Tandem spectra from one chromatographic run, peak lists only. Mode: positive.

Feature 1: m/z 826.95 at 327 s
#m/z,int
356.226,52
455.237,55
456.388,52
478.319,48
561.160,29
635.399,30
693.813,32
699.058,54
719.371,31
725.997,38
762.273,77
765.152,36
766.495,37
767.977,63
769.143,37
771.981,41
808.227,100
809.111,72

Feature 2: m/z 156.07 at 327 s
#m/z,int
74.064,4
95.912,9
96.907,7
110.034,11
113.946,90
124.167,6
128.075,16
129.067,5
137.954,100
139.033,15

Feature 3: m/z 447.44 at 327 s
#m/z,int
385.062,9
386.117,6
388.068,4
402.134,11
403.333,7
404.351,10
410.967,15
411.827,13
412.376,5
416.084,6
429.109,100
430.122,75
430.960,14
438.299,8

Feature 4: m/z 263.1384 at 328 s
#m/z,int
190.090,4
201.126,5
204.127,4
217.082,20
218.168,8
219.084,19
220.995,8
227.158,5
235.009,7
245.065,100
246.107,13
254.234,6

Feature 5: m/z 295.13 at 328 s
#m/z,int
217.053,4
230.056,11
230.979,5
233.230,5
234.164,9
235.156,5
235.960,6
248.219,6
249.208,19
250.268,6
251.188,14
259.122,7
267.101,4
276.196,45
277.118,100
278.068,20
285.939,5

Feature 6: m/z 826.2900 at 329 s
#m/z,int
330.071,39
408.181,36
494.476,23
496.255,39
506.514,42
511.728,35
598.797,43
607.413,30
638.304,40
692.028,24
725.894,23
727.342,41
746.323,24
782.307,49
791.099,36
807.739,100
808.515,31
817.867,55

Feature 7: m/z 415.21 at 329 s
#m/z,int
288.985,7
335.078,10
355.180,5
360.906,5
368.909,12
370.322,11
371.093,10
378.972,18
379.963,6
387.203,6
397.115,100
398.087,38
406.020,11

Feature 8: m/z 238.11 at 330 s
#m/z,int
151.957,5
187.132,4
192.062,100
192.982,7
194.056,13
202.061,7
206.112,5
206.955,4
220.015,80
220.937,28
228.994,4

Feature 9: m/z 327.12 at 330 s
#m/z,int
281.053,18
283.102,9
291.024,11
308.136,12
309.065,100
310.001,15
318.115,4

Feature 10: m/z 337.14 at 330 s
#m/z,int
275.029,7
276.972,6
291.099,14
292.153,9
293.242,10
301.031,8
307.144,5
318.319,7
319.075,100
320.120,17

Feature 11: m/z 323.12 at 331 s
#m/z,int
192.083,6
194.203,4
261.177,5
277.062,22
278.255,7
279.178,11
286.955,6
291.080,6
293.127,6
295.164,5
304.072,6
305.070,100
305.997,19

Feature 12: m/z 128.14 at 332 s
#m/z,int
58.942,6
71.995,12
82.896,31
99.855,10
101.068,11
109.997,9
111.002,100

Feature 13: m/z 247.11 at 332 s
#m/z,int
106.946,4
117.945,4
175.958,8
187.184,8
200.996,22
202.059,4
203.042,16
205.163,8
211.023,4
219.159,14
228.184,4
229.075,100
230.170,24

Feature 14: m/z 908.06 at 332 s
#m/z,int
332.316,26
360.427,33
407.266,32
429.195,18
483.391,31
515.158,25
524.090,47
541.172,26
563.315,22
576.326,53
675.622,19
717.467,31
739.108,98
827.175,81
836.273,50
867.676,63
876.252,46
889.151,100

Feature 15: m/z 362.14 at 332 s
#m/z,int
288.319,5
289.240,5
300.087,8
302.082,12
303.228,6
308.128,9
316.153,20
317.281,20
318.183,21
321.755,8
326.016,7
326.959,16
330.201,5
334.171,6
343.160,21
344.065,100
345.059,59
346.127,5

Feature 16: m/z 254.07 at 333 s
#m/z,int
83.922,9
101.942,50
161.931,12
170.126,6
179.109,5
180.010,20
190.016,5
194.142,14
197.035,5
208.096,9
209.048,7
210.010,5
218.225,5
218.929,5
226.165,8
235.162,29
236.064,100
237.023,16

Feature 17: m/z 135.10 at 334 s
#m/z,int
88.895,100
116.987,55

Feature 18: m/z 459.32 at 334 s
#m/z,int
388.197,6
395.260,7
397.166,8
398.926,5
413.148,10
414.326,8
415.190,13
416.441,8
422.952,23
424.041,11
429.228,6
441.127,100
442.159,53

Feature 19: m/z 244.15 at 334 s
#m/z,int
165.957,5
182.137,6
184.131,11
197.997,22
199.961,9
201.170,6
202.177,13
216.069,9
225.993,100
226.940,16
228.094,6

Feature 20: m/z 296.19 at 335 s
#m/z,int
206.053,4
231.931,4
234.205,6
235.123,5
236.138,6
250.033,14
251.184,10
252.028,13
260.036,5
278.034,100
279.056,19

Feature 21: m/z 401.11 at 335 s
#m/z,int
339.114,7
355.141,9
357.256,15
365.121,18
366.123,7
382.119,11
383.052,100
384.172,12

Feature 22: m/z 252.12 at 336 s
#m/z,int
138.020,4
152.050,4
164.103,6
166.218,5
176.025,8
176.830,5
178.019,8
182.101,5
192.137,6
194.160,7
205.998,19
207.049,8
208.060,10
216.035,7
224.000,6
232.985,9
234.048,100
235.146,15

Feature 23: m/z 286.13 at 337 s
#m/z,int
223.283,4
224.062,6
226.103,43
238.040,4
240.070,26
241.172,7
242.082,12
243.135,4
250.158,8
258.013,5
268.106,100
269.143,30

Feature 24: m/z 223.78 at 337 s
#m/z,int
101.981,7
148.108,21
149.079,25
150.030,26
163.021,14
164.126,14
165.006,11
177.128,25
178.028,47
179.152,17
181.130,8
182.105,9
182.993,9
194.970,8
196.109,10
205.051,86
206.069,100
207.038,11

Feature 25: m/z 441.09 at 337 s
#m/z,int
378.217,5
379.043,6
395.045,12
396.260,10
397.142,9
398.221,6
405.003,12
406.106,5
408.037,5
422.215,55
423.059,100
424.069,16

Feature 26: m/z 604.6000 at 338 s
#m/z,int
425.878,5
498.166,6
503.120,5
524.285,5
540.983,9
542.999,5
543.819,8
555.082,5
557.706,11
560.093,10
561.200,5
568.062,28
568.918,14
571.603,5
586.061,100
586.861,83
588.001,12
595.235,7

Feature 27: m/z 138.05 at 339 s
#m/z,int
68.996,7
93.996,4
94.991,26
95.999,100
96.959,18
109.931,76
111.025,31
119.905,37
121.008,26
122.119,6

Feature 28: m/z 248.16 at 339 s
#m/z,int
124.033,8
175.989,5
177.189,4
188.049,5
189.057,10
190.064,5
201.968,10
203.087,31
204.094,9
206.105,9
219.143,4
220.129,9
230.082,100
231.008,27

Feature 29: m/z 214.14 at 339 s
#m/z,int
157.941,5
168.124,100
196.012,37
197.053,6

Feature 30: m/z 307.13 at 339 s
#m/z,int
233.180,4
245.086,11
247.110,5
248.235,10
261.153,6
262.018,9
263.133,14
288.134,22
289.134,100
290.119,20

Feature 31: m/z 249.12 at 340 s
#m/z,int
187.213,8
189.014,24
190.186,10
193.056,4
202.094,5
203.047,56
204.130,15
205.084,7
206.059,11
207.101,6
212.960,5
219.088,11
219.962,4
221.085,7
229.962,17
231.029,100
232.224,15
240.129,6

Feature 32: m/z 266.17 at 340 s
#m/z,int
204.145,14
206.035,12
207.108,11
220.113,18
221.096,7
222.038,16
230.278,9
231.112,4
234.141,5
238.157,7
248.018,100
249.156,9

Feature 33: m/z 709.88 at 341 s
#m/z,int
342.237,18
409.139,15
416.330,15
464.977,37
522.400,17
534.760,18
594.106,18
609.013,24
612.046,18
620.280,15
638.085,31
647.641,28
655.133,22
665.674,45
673.390,18
691.078,94
692.191,100
693.193,45

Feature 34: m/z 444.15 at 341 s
#m/z,int
343.981,4
380.265,4
382.207,5
390.027,7
391.030,5
397.175,5
398.130,7
399.195,10
400.061,12
408.016,20
409.067,24
411.950,5
414.150,6
425.067,27
426.042,100
426.994,44

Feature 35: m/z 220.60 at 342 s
#m/z,int
136.087,7
148.115,6
155.977,8
159.997,11
163.109,7
174.197,15
175.116,20
176.005,11
177.102,14
177.864,20
179.063,13
191.206,10
192.069,23
193.203,9
202.016,96
203.044,100
204.109,18
211.129,7

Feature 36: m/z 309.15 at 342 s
#m/z,int
196.122,4
247.093,6
248.149,5
249.168,6
263.115,11
264.178,7
265.110,16
266.097,5
273.106,8
274.036,4
290.213,17
291.110,100
292.099,25

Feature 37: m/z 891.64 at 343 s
#m/z,int
350.065,38
369.288,9
404.827,12
410.224,12
447.217,23
458.352,14
460.745,12
480.319,15
505.261,24
632.399,18
776.918,12
785.136,13
798.143,15
810.986,55
815.414,14
840.904,16
851.279,12
873.130,100

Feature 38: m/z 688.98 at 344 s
#m/z,int
343.922,9
402.243,9
403.198,14
506.239,9
625.997,10
629.158,20
634.084,13
641.979,9
643.130,12
644.102,27
645.413,33
652.173,9
652.691,12
653.272,19
670.156,34
670.824,100
671.365,53
672.935,14

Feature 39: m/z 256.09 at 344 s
#m/z,int
83.949,9
101.974,58
102.974,7
149.977,69
180.007,10
181.991,81
194.958,6
196.023,12
209.234,9
210.087,16
211.120,10
211.998,57
220.100,10
224.111,7
237.150,36
237.980,100
239.024,14
241.017,7

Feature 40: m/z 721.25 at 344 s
#m/z,int
374.865,12
435.310,16
448.651,13
507.144,17
521.279,12
525.814,12
593.297,13
619.961,17
621.731,14
639.071,10
668.206,13
677.250,14
685.021,21
685.671,33
696.190,11
702.928,100
703.435,16
704.056,33

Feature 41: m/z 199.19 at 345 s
#m/z,int
85.929,5
96.112,5
96.896,6
120.911,5
124.945,7
137.091,12
138.948,12
143.013,4
153.078,25
153.977,9
157.035,5
157.886,48
162.971,11
171.148,30
181.031,100
182.118,14

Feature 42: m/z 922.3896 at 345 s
#m/z,int
391.071,11
629.943,13
719.220,100
904.286,11

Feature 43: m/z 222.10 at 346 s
#m/z,int
87.962,6
101.881,15
129.997,9
148.001,100
162.019,5
164.101,4
176.068,7
178.086,17
180.011,10
203.072,7
204.036,62
204.951,4
222.100,31

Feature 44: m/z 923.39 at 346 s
#m/z,int
302.079,12
391.117,16
445.195,5
534.165,7
630.162,20
719.223,100
720.204,44
905.109,10

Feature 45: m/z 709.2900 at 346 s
#m/z,int
363.305,7
424.071,19
464.288,11
521.007,10
572.523,12
581.980,8
582.709,11
609.262,9
625.281,13
646.876,11
649.907,10
664.120,11
665.251,6
667.998,11
673.141,15
674.124,11
691.042,100
692.033,26

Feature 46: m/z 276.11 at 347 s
#m/z,int
188.188,6
202.126,7
204.088,6
216.028,17
218.005,9
230.107,13
232.046,17
234.104,7
240.115,5
248.048,6
258.129,100
258.998,15

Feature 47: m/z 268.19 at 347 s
#m/z,int
156.127,9
190.068,13
208.137,8
222.185,19
223.022,10
224.041,10
226.155,4
235.939,6
250.095,100
251.043,13

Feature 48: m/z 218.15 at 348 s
#m/z,int
158.072,5
167.920,16
172.098,70
175.091,4
176.228,12
186.039,9
190.120,10
200.077,100
200.977,12

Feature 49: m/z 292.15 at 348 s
#m/z,int
173.927,5
201.996,5
204.133,5
218.195,7
230.091,9
232.133,4
233.068,8
246.071,17
247.119,9
248.210,15
250.129,5
256.046,8
262.164,4
264.039,7
273.202,14
274.109,100
275.218,32

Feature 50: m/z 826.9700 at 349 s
#m/z,int
308.009,11
489.264,17
511.269,15
567.215,16
677.252,13
706.178,13
710.106,13
719.055,11
721.387,11
729.104,12
765.337,16
782.401,10
783.188,13
790.129,14
791.255,40
800.117,16
808.282,100
809.282,83

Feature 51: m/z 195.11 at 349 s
#m/z,int
89.025,8
107.961,15
109.085,6
133.051,5
135.943,4
137.959,6
149.053,16
151.066,45
152.971,7
167.067,7
176.957,100
178.076,5

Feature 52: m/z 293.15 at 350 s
#m/z,int
231.139,4
234.145,4
247.046,21
248.141,6
249.052,11
257.088,4
263.102,14
265.198,6
274.220,7
275.106,100
276.190,20
284.344,4

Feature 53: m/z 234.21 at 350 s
#m/z,int
156.014,12
174.121,100
215.996,22

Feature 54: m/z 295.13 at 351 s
#m/z,int
222.060,6
233.087,6
234.135,8
235.027,9
236.051,5
248.198,7
249.139,11
250.140,6
251.064,19
259.079,13
265.099,5
276.085,34
277.069,100
278.066,17

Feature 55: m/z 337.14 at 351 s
#m/z,int
247.040,9
273.102,5
275.161,6
276.131,4
277.050,7
291.125,12
293.124,22
301.157,8
302.192,5
318.230,7
319.112,100
320.112,14
327.704,4
337.141,4

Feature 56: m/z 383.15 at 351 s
#m/z,int
321.170,7
337.167,13
338.316,8
339.033,12
347.109,10
352.848,4
361.269,7
365.014,100
365.755,4
366.328,15

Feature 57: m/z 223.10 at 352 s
#m/z,int
87.912,33
88.940,7
116.035,5
129.954,15
131.039,5
146.890,6
147.971,100
149.005,40
163.001,5
177.026,4
179.970,9
180.946,6
204.056,29
205.030,24

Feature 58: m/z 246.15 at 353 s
#m/z,int
160.142,6
172.039,7
185.196,5
185.972,11
187.076,13
200.180,16
202.199,13
204.051,7
205.008,9
210.159,8
218.116,8
228.053,100
228.960,13
231.056,41
237.225,6

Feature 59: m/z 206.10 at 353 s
#m/z,int
160.031,8
178.002,7
187.982,34
188.996,100
191.060,6

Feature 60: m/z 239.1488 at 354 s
#m/z,int
132.988,100
150.870,11
176.940,27
193.166,8
195.115,10
211.108,7
221.038,47
222.067,7

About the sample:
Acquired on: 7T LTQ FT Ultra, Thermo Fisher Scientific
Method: reverse phase LC, positive ESI, FT-ICR
Run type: pooled QC
Data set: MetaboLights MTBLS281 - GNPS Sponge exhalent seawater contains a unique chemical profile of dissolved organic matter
